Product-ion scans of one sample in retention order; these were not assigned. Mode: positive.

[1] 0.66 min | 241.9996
{218.985, 100}; {162.994, 63}; {153.010, 23};
{219.985, 21}; {220.980, 19}; {190.988, 15};
{164.992, 15}; {106.951, 15}; {163.994, 14};
{220.991, 8}

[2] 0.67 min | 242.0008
{106.951, 100}; {218.983, 60}; {162.994, 34};
{219.986, 15}; {153.009, 14}; {220.980, 12};
{90.976, 12}; {164.991, 9}; {190.987, 9};
{163.997, 8}

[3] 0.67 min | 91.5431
{55.054, 100}; {77.008, 48}; {78.008, 44};
{49.609, 32}

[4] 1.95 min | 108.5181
{87.005, 100}; {96.010, 54}; {90.949, 34};
{72.936, 18}; {99.947, 18}; {72.926, 12};
{70.947, 10}; {60.956, 10}; {79.952, 8};
{96.945, 8}

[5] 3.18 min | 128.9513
{97.008, 100}; {55.934, 45}; {88.077, 27};
{82.067, 21}; {118.966, 19}; {125.002, 17};
{123.948, 17}; {123.014, 15}; {89.940, 15};
{90.951, 14}

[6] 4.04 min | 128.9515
{97.008, 100}; {82.069, 20}; {68.956, 16};
{88.076, 15}; {67.044, 14}; {125.962, 13};
{56.965, 12}; {60.043, 11}; {110.978, 10};
{78.996, 10}

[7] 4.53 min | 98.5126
{44.980, 100}; {59.049, 89}; {78.988, 89};
{90.948, 80}; {96.009, 77}; {55.934, 69};
{69.045, 43}; {71.950, 37}; {96.997, 37};
{92.989, 26}

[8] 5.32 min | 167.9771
{116.967, 100}; {115.057, 71}; {138.988, 38};
{84.959, 33}; {142.072, 30}; {71.918, 25};
{120.982, 24}; {131.954, 24}; {117.971, 19};
{167.975, 18}

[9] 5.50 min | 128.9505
{97.008, 100}; {82.064, 31}; {125.962, 30};
{88.077, 30}; {66.037, 27}; {85.084, 21};
{55.934, 18}; {100.075, 18}; {127.039, 18};
{70.064, 17}

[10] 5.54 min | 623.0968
{231.029, 100}; {356.070, 72}; {623.104, 72};
{247.019, 70}; {219.031, 66}; {248.034, 66};
{234.048, 60}; {233.047, 58}; {247.027, 58};
{141.020, 56}

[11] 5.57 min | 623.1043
{141.017, 100}; {231.031, 83}; {248.031, 68};
{233.042, 67}; {217.047, 51}; {247.024, 50};
{249.039, 44}; {357.058, 42}; {353.028, 39};
{232.045, 38}

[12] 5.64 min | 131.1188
{97.008, 100}; {131.118, 36}; {55.934, 25};
{87.098, 24}; {78.996, 13}; {90.902, 12};
{120.024, 11}; {129.101, 11}; {88.075, 10};
{79.002, 9}

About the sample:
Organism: Dictyotales
Acquired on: UHPLC-ESI-MS qTof
Preparation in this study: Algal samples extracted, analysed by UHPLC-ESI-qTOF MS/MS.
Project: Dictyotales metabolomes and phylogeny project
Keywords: Dictyotales, Biogeography, Chemotaxonomy, Phylogeny
